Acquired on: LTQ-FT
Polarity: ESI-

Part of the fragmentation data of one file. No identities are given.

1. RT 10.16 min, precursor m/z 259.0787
{"peakList": {"145.011": 2,"196.095": 6,"213.099": 100,"231.086": 25}}

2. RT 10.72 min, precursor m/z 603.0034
{"peakList": {"323.127": 44,"329.072": 3,"377.167": 4,"428.949": 3,"441.141": 15,"466.820": 19,"470.134": 6,"483.094": 11,"518.795": 100,"534.779": 6,"560.152": 22,"585.236": 11}}

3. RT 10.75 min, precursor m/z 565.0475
{"peakList": {"323.152": 100,"324.154": 10,"391.000": 2,"403.198": 2}}

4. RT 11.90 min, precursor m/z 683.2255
{"peakList": {"341.172": 100}}

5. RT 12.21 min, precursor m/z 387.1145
{"peakList": {"341.197": 100}}

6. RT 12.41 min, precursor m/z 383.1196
{"peakList": {"191.038": 100}}

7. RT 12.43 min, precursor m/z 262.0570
{"peakList": {"96.001": 16,"128.018": 8,"138.079": 4,"141.979": 45,"155.927": 2,"158.060": 76,"171.914": 6,"200.001": 11,"201.079": 3,"201.989": 100,"218.033": 23,"219.111": 4,"244.109": 4}}

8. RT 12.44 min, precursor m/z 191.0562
{"peakList": {"58.975": 5,"70.902": 7,"84.962": 90,"86.957": 16,"92.993": 55,"98.963": 3,"108.906": 24,"110.993": 36,"126.953": 100,"128.997": 2,"136.883": 3,"142.973": 3,"152.986": 6,"155.022": 7,"171.063": 25,"172.988": 87}}

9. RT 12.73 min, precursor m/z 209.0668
{"peakList": {"84.983": 11,"86.985": 13,"97.057": 3,"98.973": 5,"110.949": 12,"114.959": 4,"129.034": 100,"141.014": 9,"158.977": 46,"190.984": 2}}

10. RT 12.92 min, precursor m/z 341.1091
{"peakList": {"101.018": 9,"112.957": 19,"118.972": 9,"125.056": 2,"130.996": 7,"143.063": 22,"149.006": 3,"160.985": 22,"178.981": 100}}

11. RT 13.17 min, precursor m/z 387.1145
{"peakList": {"341.204": 100}}

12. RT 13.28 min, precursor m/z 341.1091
{"peakList": {"101.003": 7,"112.903": 18,"118.933": 14,"124.973": 3,"130.920": 8,"143.023": 20,"149.006": 6,"161.017": 23,"178.945": 100,"280.933": 3}}

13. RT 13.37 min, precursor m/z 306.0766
{"peakList": {"127.904": 10,"143.086": 9,"159.974": 10,"177.091": 9,"179.069": 9,"210.153": 5,"254.093": 90,"272.214": 100,"288.179": 65}}

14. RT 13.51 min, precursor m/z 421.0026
{"peakList": {"191.005": 100,"317.054": 2,"403.093": 3}}

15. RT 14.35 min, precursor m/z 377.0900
{"peakList": {"215.102": 8,"341.183": 100}}

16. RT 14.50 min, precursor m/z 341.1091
{"peakList": {"101.003": 6,"112.919": 17,"118.950": 16,"131.040": 8,"142.992": 24,"149.038": 5,"160.985": 25,"178.936": 100,"281.022": 2}}

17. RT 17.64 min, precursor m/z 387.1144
{"peakList": {"341.203": 100}}

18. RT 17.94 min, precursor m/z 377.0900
{"peakList": {"215.144": 9,"341.169": 100}}

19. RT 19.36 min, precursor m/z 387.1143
{"peakList": {"341.195": 100}}

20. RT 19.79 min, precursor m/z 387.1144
{"peakList": {"341.265": 100}}

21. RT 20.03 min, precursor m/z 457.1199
{"peakList": {"341.200": 100}}

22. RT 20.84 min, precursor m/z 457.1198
{"peakList": {"341.187": 100}}

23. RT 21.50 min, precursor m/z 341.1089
{"peakList": {"101.018": 8,"113.037": 17,"118.965": 19,"125.034": 2,"130.909": 8,"142.973": 16,"149.014": 4,"161.033": 21,"178.977": 100,"295.189": 2}}

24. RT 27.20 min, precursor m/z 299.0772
{"peakList": {"92.963": 4,"137.023": 100,"253.050": 5}}

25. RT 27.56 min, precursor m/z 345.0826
{"peakList": {"136.996": 3,"299.130": 100}}

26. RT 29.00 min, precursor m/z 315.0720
{"peakList": {"107.987": 5,"109.019": 7,"151.142": 5,"151.949": 32,"153.012": 100,"163.087": 5,"165.014": 20,"178.998": 2,"181.135": 4,"225.075": 7,"269.016": 4}}

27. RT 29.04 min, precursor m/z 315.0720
{"peakList": {"107.991": 8,"109.010": 9,"121.079": 2,"151.995": 33,"153.017": 100,"163.113": 12,"165.073": 11,"178.895": 3,"181.155": 3,"193.034": 3,"195.056": 2,"207.021": 4,"223.162": 4,"225.219": 5,"269.210": 6,"271.194": 4}}

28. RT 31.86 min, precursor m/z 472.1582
{"peakList": {"300.219": 46,"343.172": 24,"385.279": 8,"386.392": 3,"404.300": 100,"411.249": 8,"428.456": 2,"429.390": 15,"454.252": 19}}

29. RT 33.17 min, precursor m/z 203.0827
{"peakList": {"115.979": 31,"142.085": 12,"159.006": 100,"173.012": 3,"186.181": 10}}

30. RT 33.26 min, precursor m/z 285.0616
{"peakList": {"108.993": 7,"150.946": 4,"151.976": 22,"152.942": 100,"163.014": 4,"165.016": 5,"225.020": 2}}

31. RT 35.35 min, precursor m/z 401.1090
{"peakList": {"193.077": 24,"355.179": 100,"357.256": 6}}

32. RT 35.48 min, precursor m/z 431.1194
{"peakList": {"124.917": 26,"142.965": 11,"161.035": 7,"178.967": 11,"191.007": 2,"203.076": 29,"225.064": 5,"243.055": 19,"269.182": 4,"287.067": 5,"305.253": 6,"329.013": 100,"368.408": 5,"369.080": 34}}

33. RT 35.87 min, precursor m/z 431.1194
{"peakList": {"125.028": 43,"143.012": 13,"161.005": 7,"167.073": 3,"179.027": 8,"191.029": 3,"202.955": 41,"224.969": 5,"243.154": 15,"286.988": 14,"305.122": 10,"329.079": 100,"368.454": 3,"369.189": 39,"386.985": 4}}

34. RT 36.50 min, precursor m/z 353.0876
{"peakList": {"179.023": 4,"191.136": 100}}

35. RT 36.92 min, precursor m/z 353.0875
{"peakList": {"179.088": 4,"191.021": 100}}

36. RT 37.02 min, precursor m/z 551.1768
{"peakList": {"313.287": 9,"325.182": 3,"343.057": 37,"505.005": 100}}

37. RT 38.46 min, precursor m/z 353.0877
{"peakList": {"179.079": 4,"191.048": 100}}

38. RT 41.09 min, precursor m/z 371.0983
{"peakList": {"121.048": 2,"231.117": 5,"249.125": 100,"250.116": 11,"353.176": 3}}

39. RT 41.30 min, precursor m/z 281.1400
{"peakList": {"123.104": 5,"171.130": 11,"189.170": 5,"193.134": 38,"201.053": 4,"207.161": 6,"219.057": 10,"237.230": 100}}

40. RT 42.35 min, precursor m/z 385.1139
{"peakList": {"249.078": 8,"267.148": 100}}

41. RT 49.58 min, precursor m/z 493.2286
{"peakList": {"349.342": 3,"447.387": 100,"448.358": 42}}

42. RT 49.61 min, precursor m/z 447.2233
{"peakList": {"159.091": 3,"161.024": 33,"162.032": 3,"315.223": 100,"316.282": 31}}

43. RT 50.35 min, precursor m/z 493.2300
{"peakList": {"447.309": 100}}

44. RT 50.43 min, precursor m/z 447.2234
{"peakList": {"161.072": 14,"315.209": 100}}

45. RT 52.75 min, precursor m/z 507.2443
{"peakList": {"163.046": 4,"234.751": 2,"264.792": 2,"325.074": 2,"461.248": 100,"462.347": 32}}

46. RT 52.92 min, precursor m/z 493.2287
{"peakList": {"447.299": 100,"448.401": 36}}

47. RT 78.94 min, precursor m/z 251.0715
{"peakList": {"82.980": 9,"97.047": 11,"99.107": 5,"125.072": 5,"139.147": 16,"149.044": 6,"149.988": 8,"166.065": 4,"166.948": 3,"176.853": 10,"179.053": 5,"181.046": 4,"183.128": 18,"190.964": 10,"195.192": 23,"206.259": 10,"207.186": 100,"209.151": 87,"222.057": 17,"223.033": 63,"232.991": 17,"234.768": 3}}

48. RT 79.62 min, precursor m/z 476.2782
{"peakList": {"279.319": 100}}

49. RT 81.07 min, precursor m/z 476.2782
{"peakList": {"279.283": 100}}

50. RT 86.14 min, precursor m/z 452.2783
{"peakList": {"196.092": 2,"255.292": 100}}

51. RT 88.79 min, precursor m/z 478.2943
{"peakList": {"281.293": 100}}
